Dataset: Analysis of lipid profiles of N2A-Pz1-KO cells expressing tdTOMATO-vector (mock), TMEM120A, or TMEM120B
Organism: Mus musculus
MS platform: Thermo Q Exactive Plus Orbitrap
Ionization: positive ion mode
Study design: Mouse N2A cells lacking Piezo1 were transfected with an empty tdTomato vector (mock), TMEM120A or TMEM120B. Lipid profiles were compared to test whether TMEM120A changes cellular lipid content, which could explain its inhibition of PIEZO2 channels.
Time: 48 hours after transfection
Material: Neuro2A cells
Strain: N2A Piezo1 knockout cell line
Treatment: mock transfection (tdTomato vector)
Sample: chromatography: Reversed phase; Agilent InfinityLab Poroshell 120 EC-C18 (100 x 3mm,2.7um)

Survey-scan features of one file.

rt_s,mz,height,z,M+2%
737,875.2768,1.7e5,-,-
737,896.2553,1.7e5,-,-
737,831.4983,1.5e5,-,-
737,720.2331,1.4e5,-,-
737,793.3232,1.3e5,1,-
737,706.5368,9.9e4,-,-
737,545.4598,9.7e4,-,-
737,939.5941,9.6e4,1,-
737,377.3015,8.9e4,-,-
737,417.2992,8.3e4,-,-
738,934.6391,5.6e5,1,20
738,474.3783,1.7e5,-,-
738,368.2636,1.6e5,-,-
738,822.5348,1.0e5,-,-
738,385.2731,9.7e4,-,-
738,413.3619,9.4e4,-,-
738,494.4561,9.2e4,-,-
738,698.1887,9.2e4,-,-
738,676.2068,8.9e4,-,-
738,905.5542,8.0e4,-,-
738,664.4903,7.2e4,-,-
738,367.2602,3.9e5,-,-
738,368.3517,2.0e5,-,-
738,348.3229,1.6e5,-,-
738,409.2368,7.8e4,-,-
739,874.2732,5.1e5,-,-
739,544.4566,2.6e5,-,-
739,420.4040,1.2e5,-,-
739,560.4515,9.8e4,-,-
739,443.3037,8.9e4,-,-
739,467.3726,7.6e4,-,-
739,832.5011,7.6e4,-,-
739,549.4871,4.9e5,1,-
739,337.3288,7.2e4,-,-
740,843.5135,3.1e5,1,-
740,566.4537,2.0e5,-,-
740,516.4253,2.0e5,1,-
740,721.5005,1.4e5,-,-
740,904.5510,1.8e5,-,-
740,390.3359,9.9e4,-,-
740,455.4565,8.9e4,-,-
740,516.4041,8.1e4,-,-
740,865.4955,7.5e4,-,-
741,530.4410,6.5e5,-,-
741,743.4823,2.0e5,1,-
741,821.5314,1.5e5,-,-
741,427.4616,1.2e5,1,-
741,379.3176,2.9e5,-,-
741,413.4460,2.3e5,1,-
741,430.3885,2.2e5,-,-
741,477.3681,9.5e4,-,-
741,337.2733,7.3e4,-,-
742,738.5271,5.5e5,1,-
742,820.3411,9.7e4,-,-
742,857.5137,4.3e5,1,-
742,900.5584,2.9e5,1,-
742,336.3256,2.6e5,-,-
742,756.4775,1.9e5,1,-
742,417.3357,1.5e5,1,-
742,435.3438,1.0e5,-,-
742,905.5140,1.0e5,1,-
742,953.5775,7.5e4,-,-
743,835.5315,4.7e5,1,-
743,350.3411,1.5e5,-,-
743,340.3284,1.3e5,-,-
743,879.4957,1.0e5,-,-
743,919.3311,1.0e5,-,-
743,359.3513,9.2e4,-,-
743,623.5025,7.6e4,-,-
743,792.3097,1.8e5,-,-
743,355.2576,1.5e5,-,-
743,795.5137,1.4e5,-,-
743,642.4354,1.2e5,1,-
743,381.3333,8.5e4,-,-
744,853.5617,5.6e5,-,-
744,881.5138,4.6e5,1,-
744,735.4991,3.3e5,-,-
744,576.5060,3.1e5,1,-
744,380.3209,9.2e4,-,-
744,755.5211,8.1e4,-,-
744,877.5618,6.3e5,-,-
744,339.3252,5.4e5,-,-
744,859.5326,4.2e5,1,-
744,773.5325,1.1e5,-,-
745,373.3781,2.0e5,-,-
745,714.9000,1.5e5,2,-
745,599.5025,5.6e5,1,-
745,410.3173,1.0e5,-,-
745,428.3516,8.1e4,-,-
745,704.9123,7.7e4,-,-
745,725.8910,7.6e4,-,-
746,803.5218,2.0e5,1,-
746,369.3356,1.5e5,-,-
746,388.3524,1.3e5,-,-
746,903.4957,1.1e5,-,-
746,718.5565,7.6e4,-,-
747,508.4265,3.0e5,-,-
747,703.9091,2.1e5,2,-
747,343.2600,1.3e5,-,-
747,602.4983,1.2e5,-,-
747,534.4721,8.3e4,-,-
747,411.3256,7.8e4,-,-
747,847.6022,4.8e5,1,14
747,830.5753,2.8e5,1,-
747,961.3779,1.5e5,1,-
747,854.5648,1.5e5,-,-
747,830.4928,7.5e4,-,-
748,808.5109,3.7e5,1,-
748,717.5529,1.5e5,-,-
748,313.2731,3.2e5,1,-
748,330.3271,3.1e5,-,-
748,931.5308,1.3e5,1,-
748,762.5632,1.2e5,1,-
748,806.4929,7.4e4,-,-
748,793.4957,7.2e4,-,-
749,926.5739,3.8e5,1,-
749,602.3697,1.7e5,2,-
749,890.6552,1.4e5,-,-
749,641.5898,1.0e5,-,-
749,478.3672,5.2e5,1,-
749,638.4745,3.5e5,1,-
749,782.4927,1.6e5,-,-
750,760.5112,6.4e5,1,10
750,591.3787,3.9e5,2,-
750,610.5759,2.8e5,1,-
750,534.4873,1.3e5,-,-
750,975.3936,7.6e4,-,-
750,1181.7504,2.2e5,1,32
750,450.3571,1.9e5,1,-
750,591.9462,1.2e5,-,-
750,891.6581,8.8e4,-,-
750,681.5051,7.5e4,-,-
750,687.5423,7.2e4,-,-
751,697.5242,3.2e5,1,-
751,929.5110,2.3e5,1,-
751,640.5864,2.0e5,-,-
751,952.5742,1.3e5,-,-
751,548.5031,1.1e5,-,-
751,702.5059,3.3e5,-,-
751,523.4714,1.6e5,1,-
751,649.5181,1.0e5,-,-
751,354.3723,8.5e4,-,-
752,777.5365,7.7e4,-,-
752,755.5550,5.1e5,-,-
752,731.5209,2.5e5,1,-
752,445.3669,2.0e5,1,-
752,840.5743,1.2e5,-,-
752,788.5439,8.2e4,1,-
753,791.3063,5.4e5,-,-
753,722.4949,1.5e5,1,-
753,840.5224,1.2e5,-,-
753,751.5385,8.0e4,-,-
753,397.3822,5.2e5,1,-
753,834.5269,4.1e5,-,-
753,705.9258,4.0e5,2,-
753,599.4273,2.3e5,1,-
753,569.5404,1.4e5,-,-
754,743.5633,2.9e5,-,-
754,802.5191,2.9e5,-,-
754,536.5028,1.3e5,-,-
754,752.5409,9.7e4,-,-
754,766.5939,7.7e4,-,-
754,782.5893,7.4e4,-,-
754,495.4037,7.2e4,-,-
754,756.5585,2.4e5,-,-
754,636.5916,2.4e5,-,-
754,627.5245,1.9e5,-,-
754,823.6026,9.5e4,1,-
755,861.5485,3.5e5,-,-
755,786.6301,2.0e5,1,-
755,758.5801,1.8e5,-,-
755,703.5091,1.5e5,-,-
755,395.3989,1.4e5,-,-
755,698.5320,1.3e5,1,-
755,748.5106,1.2e5,-,-
755,841.5781,9.2e4,-,-
755,768.5655,8.2e4,-,-
755,393.3717,7.8e4,-,-
755,867.5769,7.6e4,-,-
755,869.5530,7.4e4,-,-
755,742.5599,6.1e5,-,-
755,321.2782,2.4e5,1,-
755,720.5161,1.3e5,-,-
755,626.2146,1.2e5,-,-
755,614.8831,1.1e5,-,-
755,713.5096,9.6e4,-,-
755,442.3884,7.7e4,-,-
755,849.5469,7.6e4,-,-
756,327.3444,1.9e5,-,-
756,355.3351,1.4e5,-,-
756,416.4092,1.4e5,-,-
756,629.4597,1.1e5,-,-
756,762.5976,7.8e4,-,-
756,819.5112,1.5e5,1,-
756,828.5580,1.4e5,1,-
756,348.3230,9.5e4,-,-
757,433.3302,4.3e5,-,-
757,883.5298,2.7e5,1,-
757,930.5895,2.0e5,1,-
757,665.4939,1.6e5,-,-
757,566.5136,1.6e5,1,-
757,384.3334,1.3e5,-,-
757,488.3788,8.0e4,-,-
757,431.1781,5.2e5,1,-
757,399.3462,2.5e5,1,-
757,393.3331,2.5e5,-,-
757,388.3203,1.8e5,-,-
757,614.3813,1.4e5,-,-
757,814.5581,1.1e5,-,-
757,637.5949,1.0e5,-,-
757,379.3563,9.6e4,-,-
757,760.5458,8.4e4,-,-
757,482.5037,7.6e4,-,-
758,630.4460,3.9e5,1,-
758,462.4298,1.2e5,-,-
758,699.9261,1.0e5,2,-
758,538.4822,9.6e4,-,-
758,604.3864,9.5e4,2,-
758,326.2531,7.2e4,-,-
758,664.4903,4.8e5,-,-
758,552.4976,3.7e5,1,-
758,628.4562,2.7e5,-,-
758,510.4512,1.3e5,-,-
758,821.5525,9.1e4,-,-
759,461.3981,5.1e5,1,-
759,738.5631,4.5e5,-,-
759,383.3301,3.9e5,-,-
759,487.3751,2.4e5,-,-
759,846.5559,2.1e5,-,-
759,585.5233,1.5e5,1,-
759,833.5128,8.7e4,-,-
759,815.5608,8.5e4,-,-
759,647.4636,7.4e4,-,-
759,716.5209,2.2e5,1,-
759,401.3407,1.1e5,-,-
759,408.3101,1.0e5,-,-
759,613.5182,7.7e4,-,-
760,862.5786,8.8e4,-,-
761,845.5523,3.7e5,-,-
761,666.6023,2.2e5,-,-
761,808.5587,1.7e5,-,-
761,423.3614,1.3e5,1,-
761,314.3047,1.3e5,-,-
761,810.5258,5.2e5,1,-
761,566.4173,4.5e5,1,-
761,443.3874,1.0e5,-,-
761,867.5343,1.0e5,-,-
761,589.5182,9.8e4,-,-
761,891.5768,8.9e4,-,-
761,832.5087,7.7e4,-,-
762,723.5397,6.2e5,1,-
762,601.5183,5.4e5,1,-
762,758.5401,4.1e5,1,-
762,551.5027,3.5e5,-,-
762,862.5514,2.0e5,-,-
762,933.5448,1.0e5,-,-
762,723.5164,9.9e4,-,-
762,740.5429,3.1e5,1,-
762,739.5256,2.9e5,-,-
762,739.5663,2.0e5,-,-
762,911.5636,9.3e4,-,-
762,636.4587,7.8e4,-,-
762,822.5275,7.6e4,-,-
763,522.4639,3.2e5,-,-
763,611.5387,2.4e5,-,-
763,369.2757,1.1e5,-,-
763,828.5355,1.1e5,-,-
763,794.5317,1.1e5,1,-
763,387.3938,9.1e4,-,-
763,862.6515,9.0e4,-,-
763,669.4459,9.0e4,-,-
763,667.6056,8.1e4,-,-
763,871.5680,6.0e5,-,-
763,536.4796,4.7e5,-,-
763,435.3591,3.4e5,-,-
763,532.4717,1.7e5,-,-
763,434.3336,1.5e5,-,-
763,893.5499,1.4e5,1,-
763,552.5066,1.1e5,-,-
763,624.5918,7.8e4,-,-
764,347.2937,2.3e5,-,-
764,888.5939,2.1e5,-,-
764,1087.6849,1.7e5,1,-
764,745.4974,1.2e5,-,-
764,820.2263,8.4e4,-,-
764,728.5217,3.2e5,-,-
764,395.3489,1.4e5,-,-
764,602.5495,8.4e4,-,-
765,612.5423,1.2e5,-,-
765,352.3566,1.1e5,-,-
765,806.4911,9.3e4,-,-
765,508.5083,8.6e4,-,-
765,956.6052,7.9e4,-,-
765,872.5718,3.2e5,1,-
765,373.3669,3.0e5,1,-
765,690.5060,2.8e5,1,-
765,533.3553,1.3e5,-,-
765,916.5893,1.2e5,-,-
765,692.6178,1.1e5,-,-
765,823.5457,1.0e5,-,-
765,778.5945,8.6e4,-,-
766,786.5265,5.0e5,1,-
766,868.5895,3.7e5,-,-
766,708.5523,2.3e5,1,-
766,385.4144,1.6e5,-,-
766,362.3384,1.3e5,-,-
766,751.5365,1.1e5,-,-
766,774.5258,1.0e5,-,-
766,889.5974,1.0e5,-,-
766,344.2941,9.0e4,-,-
766,764.5059,8.5e4,-,-
766,341.3600,5.0e5,-,-
766,390.3934,3.8e5,1,-
766,818.5892,3.6e5,-,-
766,1065.7026,2.9e5,1,26
766,537.4829,1.7e5,-,-
766,568.3573,1.4e5,-,-
766,1135.7082,1.3e5,1,-
766,769.5666,1.2e5,-,-
766,823.2958,1.1e5,-,-
766,367.2667,7.5e4,-,-
767,866.5717,2.0e5,-,-
767,677.5594,1.6e5,-,-
767,752.5687,1.6e5,-,-
767,791.6255,1.3e5,-,-
767,783.5484,1.2e5,-,-
767,1024.6763,1.0e5,-,-
767,501.3890,9.2e4,-,-
767,521.4024,9.0e4,-,-
767,750.5361,5.7e5,-,-
768,850.6518,9.3e4,-,-
768,917.5927,9.1e4,-,-
768,712.5429,8.5e4,-,-
768,668.5230,7.5e4,-,-
768,801.5500,4.5e5,1,-
768,551.3277,1.6e5,1,-
768,652.4475,1.5e5,1,-
768,738.6460,1.4e5,-,-
768,323.2938,1.2e5,-,-
768,804.6093,1.2e5,-,-
768,773.5187,1.1e5,-,-
768,837.6391,9.8e4,-,-
768,436.3624,9.7e4,-,-
768,352.3203,8.6e4,-,-
768,871.6292,8.3e4,-,-
768,830.5856,7.7e4,-,-
768,796.5673,7.7e4,-,-
768,533.8569,7.6e4,-,-
769,764.5785,5.8e5,1,-
769,685.5498,4.7e5,1,12
769,520.3991,2.3e5,-,-
769,869.5928,2.2e5,1,-
769,746.5316,1.2e5,-,-
769,800.5909,1.0e5,-,-
769,824.5441,8.6e4,-,-
769,711.5398,1.9e5,-,-
769,805.6417,1.1e5,1,-
769,556.5655,1.0e5,-,-
769,536.6121,8.9e4,-,-
769,708.5335,8.3e4,-,-
769,413.3617,8.2e4,-,-
770,910.5992,4.3e5,-,-
770,891.2999,1.9e5,-,-
770,829.5817,1.2e5,-,-
770,509.4922,8.7e4,-,-
770,638.4325,1.7e5,1,-
770,369.3508,1.1e5,-,-
770,692.5683,8.7e4,-,-
770,912.6058,8.1e4,-,-
770,872.6328,7.3e4,-,-
771,366.3723,5.1e5,-,-
771,776.2952,3.2e5,1,-
771,508.4718,1.6e5,1,-
771,493.4436,1.5e5,-,-
771,931.5265,1.5e5,1,-
771,719.5679,1.1e5,-,-
771,988.6829,9.7e4,-,-
771,908.6009,9.7e4,-,-
771,562.5033,8.6e4,-,-
771,794.5526,4.3e5,1,-
771,651.5336,2.2e5,-,-
771,469.3644,2.2e5,1,-
771,714.5043,1.3e5,-,-
771,705.2408,1.1e5,-,-
771,897.5838,1.0e5,-,-
771,933.6234,9.6e4,-,-
771,398.3986,7.2e4,-,-
772,534.4872,1.3e5,-,-
772,407.3876,7.2e4,-,-
772,492.4403,4.6e5,-,-
772,832.5690,4.1e5,1,-
772,803.6021,2.0e5,-,-
772,836.6360,1.5e5,-,-
772,717.9243,1.3e5,-,-
772,606.5433,1.1e5,-,-
772,604.5137,9.0e4,-,-
772,327.0075,7.8e4,-,-
772,892.3029,7.6e4,-,-
773,779.5402,4.3e5,-,-
773,704.2378,3.6e5,-,-
